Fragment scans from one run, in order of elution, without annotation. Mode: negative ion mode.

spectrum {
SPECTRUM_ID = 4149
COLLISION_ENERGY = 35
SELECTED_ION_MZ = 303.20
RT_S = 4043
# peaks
259.14  4, 285.22  100, 287.27  3
}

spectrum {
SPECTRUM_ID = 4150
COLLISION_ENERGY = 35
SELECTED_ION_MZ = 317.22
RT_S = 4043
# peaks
146.87  4, 188.92  2, 271.05  5
273.22  3, 299.24  100, 301.18  2
308.19  3
}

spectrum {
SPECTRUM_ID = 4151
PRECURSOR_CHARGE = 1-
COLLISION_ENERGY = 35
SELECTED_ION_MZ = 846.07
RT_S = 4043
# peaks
369.31  10, 431.42  14, 470.01  10
514.72  8, 552.73  7, 608.47  8
615.67  13, 677.42  17, 749.71  13
750.68  28, 753.53  14, 782.06  60
792.18  12, 799.33  100, 801.94  48
805.54  17, 813.60  5, 822.84  55
827.31  10, 828.91  7, 837.36  25
}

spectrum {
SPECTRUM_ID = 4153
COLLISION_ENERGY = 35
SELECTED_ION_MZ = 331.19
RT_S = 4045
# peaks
217.13  2, 235.00  5, 285.01  3
295.24  17, 297.35  5, 313.22  100
}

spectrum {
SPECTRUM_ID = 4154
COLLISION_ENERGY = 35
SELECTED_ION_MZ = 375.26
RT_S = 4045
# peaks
97.20  15, 239.59  11, 242.35  21
307.21  16, 311.47  48, 329.13  9
339.38  51, 357.34  100
}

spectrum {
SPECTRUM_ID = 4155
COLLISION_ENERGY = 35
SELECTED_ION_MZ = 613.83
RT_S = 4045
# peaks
281.76  25, 316.79  21, 335.45  46
344.95  29, 425.35  41, 440.03  20
441.90  19, 454.38  57, 456.06  57
468.35  20, 478.00  37, 483.15  33
500.15  18, 511.56  40, 517.54  92
542.51  25, 565.95  23, 567.11  100
568.17  31, 570.61  51, 592.99  53
595.19  33
}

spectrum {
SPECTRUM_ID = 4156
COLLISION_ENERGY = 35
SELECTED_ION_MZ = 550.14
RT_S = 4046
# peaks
166.86  6, 201.87  30, 219.89  56
223.01  4, 245.92  5, 326.88  6
346.04  7, 349.33  5, 394.91  4
402.96  5, 410.18  6, 442.36  6
454.17  100, 467.19  5, 478.13  14
504.05  32, 505.35  9, 506.89  9
512.28  11, 514.14  78, 531.64  19
532.43  28
}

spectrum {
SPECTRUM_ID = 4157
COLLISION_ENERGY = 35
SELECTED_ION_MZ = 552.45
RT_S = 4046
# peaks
191.10  26, 221.75  54, 404.81  8
408.88  8, 454.00  6, 456.35  100
457.37  6, 463.92  15, 477.50  13
483.89  16, 485.16  8, 492.34  10
503.06  14, 506.12  22, 508.17  16
509.27  20, 513.86  7, 514.70  8
516.04  17, 522.08  7, 533.68  7
535.20  6
}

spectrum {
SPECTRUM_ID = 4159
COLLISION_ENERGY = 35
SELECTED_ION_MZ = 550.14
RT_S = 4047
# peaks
171.16  5, 201.84  17, 219.86  75
333.09  17, 344.06  6, 393.25  6
414.22  6, 417.71  9, 436.99  8
453.27  10, 454.27  100, 460.43  6
472.22  6, 481.35  4, 491.31  7
505.85  10, 506.76  12, 512.45  8
513.12  10, 514.20  78, 532.01  9
532.67  5
}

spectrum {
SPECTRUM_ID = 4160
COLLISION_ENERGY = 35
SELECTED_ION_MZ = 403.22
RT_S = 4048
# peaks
153.05  6, 171.18  7, 173.26  6
231.25  5, 255.25  5, 259.19  6
273.18  15, 275.20  14, 289.21  10
306.95  7, 311.12  10, 317.31  5
339.38  13, 341.23  7, 343.14  10
349.25  7, 357.23  23, 359.03  23
367.48  21, 371.34  9, 385.18  100
397.03  6
}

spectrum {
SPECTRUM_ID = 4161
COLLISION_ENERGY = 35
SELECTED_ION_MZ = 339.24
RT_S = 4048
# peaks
183.03  3, 236.93  3, 265.19  3
271.40  3, 293.19  4, 295.16  10
296.23  3, 303.22  3, 319.52  3
321.34  100, 323.31  12
}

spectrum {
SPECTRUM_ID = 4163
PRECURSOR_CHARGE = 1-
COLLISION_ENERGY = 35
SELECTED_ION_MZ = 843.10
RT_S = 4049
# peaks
456.45  34, 514.35  87, 515.32  8
587.15  14, 626.69  52, 652.75  22
733.21  10, 748.42  14, 761.54  99
782.39  23, 787.10  100, 798.32  27
800.70  39, 802.64  60, 814.86  42
826.06  29, 827.26  80
}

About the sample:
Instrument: LTQ-FT (Thermo Fisher Scientific)
This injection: blank injection
Data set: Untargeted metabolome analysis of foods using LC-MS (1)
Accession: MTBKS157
